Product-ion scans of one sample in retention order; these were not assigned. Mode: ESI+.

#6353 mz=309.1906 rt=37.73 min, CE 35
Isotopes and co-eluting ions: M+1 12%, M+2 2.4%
(111.0517 6)
(129.0656 11)
(136.9684 9)
(146.9150 35)
(159.0717 5)
(161.1859 7)
(165.0462 27)
(177.0950 4)
(179.0771 5)
(191.1920 5)
(193.1272 5)
(203.1906 9)
(218.9715 4)
(222.2293 7)
(232.8410 7)
(240.1878 5)
(247.1258 14)
(249.0423 13)
(253.2071 6)
(259.1515 6)
(263.0444 32)
(264.9984 9)
(267.3046 7)
(273.0314 13)
(277.2956 8)
(281.1866 15)
(291.1947 100)
(294.1828 17)

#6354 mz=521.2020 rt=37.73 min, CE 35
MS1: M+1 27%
(160.9234 24)
(161.8774 12)
(163.0538 13)
(255.2009 22)
(272.9334 28)
(296.2966 11)
(310.9811 28)
(341.2115 41)
(343.3478 14)
(345.3282 100)
(359.1424 27)
(375.0131 13)
(384.2910 15)
(388.3119 22)
(415.1759 11)
(417.2879 73)
(418.9775 13)
(427.3727 12)
(431.2075 34)
(435.1435 20)
(444.6510 29)
(458.5249 11)
(477.2512 73)
(485.1544 38)
(486.3540 14)
(502.7154 42)
(503.3328 96)
(511.4160 11)

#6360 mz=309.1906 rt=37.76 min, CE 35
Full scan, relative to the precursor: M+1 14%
(129.0956 16)
(137.0446 7)
(146.9350 49)
(165.1607 15)
(179.2175 4)
(192.9743 12)
(199.0947 5)
(223.1962 4)
(249.1387 10)
(261.1253 4)
(263.1056 13)
(265.1640 9)
(267.1518 8)
(273.0392 8)
(277.1601 5)
(281.2371 10)
(288.9067 6)
(291.0580 100)

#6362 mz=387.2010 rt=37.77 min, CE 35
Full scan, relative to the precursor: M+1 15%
(149.0468 8)
(161.0903 5)
(167.0813 13)
(189.2301 12)
(191.1497 4)
(207.1387 100)
(210.9242 5)
(225.1987 15)
(341.2304 6)
(343.3157 12)
(351.0766 6)
(369.2049 58)

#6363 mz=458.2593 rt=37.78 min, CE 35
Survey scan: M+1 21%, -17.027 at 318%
(145.0481 6)
(147.0531 9)
(192.0654 7)
(207.1822 14)
(210.1853 8)
(289.2448 18)
(295.2591 5)
(306.3088 7)
(307.3145 15)
(308.1066 7)
(308.8196 48)
(321.3303 7)
(322.1356 17)
(322.9938 5)
(338.8822 18)
(339.8845 22)
(340.6694 7)
(369.4112 5)
(370.3095 8)
(392.1551 6)
(395.0170 7)
(413.3705 25)
(414.4165 13)
(415.3571 13)
(439.2745 23)
(440.1907 79)
(440.9897 100)
(449.3298 10)

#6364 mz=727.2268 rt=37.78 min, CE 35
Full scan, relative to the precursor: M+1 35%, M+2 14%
(271.1142 50)
(317.0949 100)
(359.1732 7)
(433.1968 86)
(479.1231 99)
(547.3660 8)
(565.2343 30)
(595.1613 65)

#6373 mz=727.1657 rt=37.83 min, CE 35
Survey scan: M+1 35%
(271.0582 9)
(317.0989 100)
(359.0922 8)
(433.2640 15)
(479.2157 69)
(547.2039 7)
(565.0763 20)
(595.2414 12)

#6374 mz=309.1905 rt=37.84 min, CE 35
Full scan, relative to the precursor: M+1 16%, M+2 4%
(128.9763 5)
(136.8823 4)
(147.0146 18)
(164.9953 4)
(193.1028 5)
(205.0947 4)
(249.0462 5)
(263.0491 26)
(267.0726 5)
(273.0655 5)
(281.2367 4)
(291.1021 100)

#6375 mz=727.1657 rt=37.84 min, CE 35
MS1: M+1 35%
(271.0753 8)
(317.1332 100)
(318.0977 7)
(359.1918 8)
(433.1802 15)
(479.1392 80)
(480.2076 6)
(547.2184 7)
(565.1147 23)
(595.1618 12)

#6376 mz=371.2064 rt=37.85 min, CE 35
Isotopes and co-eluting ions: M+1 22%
(152.9775 6)
(191.1225 7)
(203.1467 4)
(209.0394 100)
(343.0745 7)
(353.1478 23)

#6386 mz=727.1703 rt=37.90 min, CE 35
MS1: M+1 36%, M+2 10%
(317.1138 100)
(359.1293 7)
(479.0989 62)
(547.1816 6)
(565.1167 17)

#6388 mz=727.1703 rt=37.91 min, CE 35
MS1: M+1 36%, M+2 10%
(317.0770 100)
(318.1359 70)
(319.1386 61)
(359.1295 7)
(360.2280 9)
(361.2830 5)
(479.1462 37)
(480.1376 53)
(481.1342 72)
(548.2542 5)
(549.2691 8)
(565.1577 7)
(566.1502 11)
(567.1028 20)
(711.1950 5)

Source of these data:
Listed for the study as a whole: Petroselinum crispum, blank sample
Instrument: LTQ-FT (Thermo Fisher Scientific)
Sample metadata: organism: Petroselinum crispum; tissue: shoot; cultivar: Paramount; treatment: cultivation shelf grown, 15N labeled
Title: LC-MS analysis of parsley
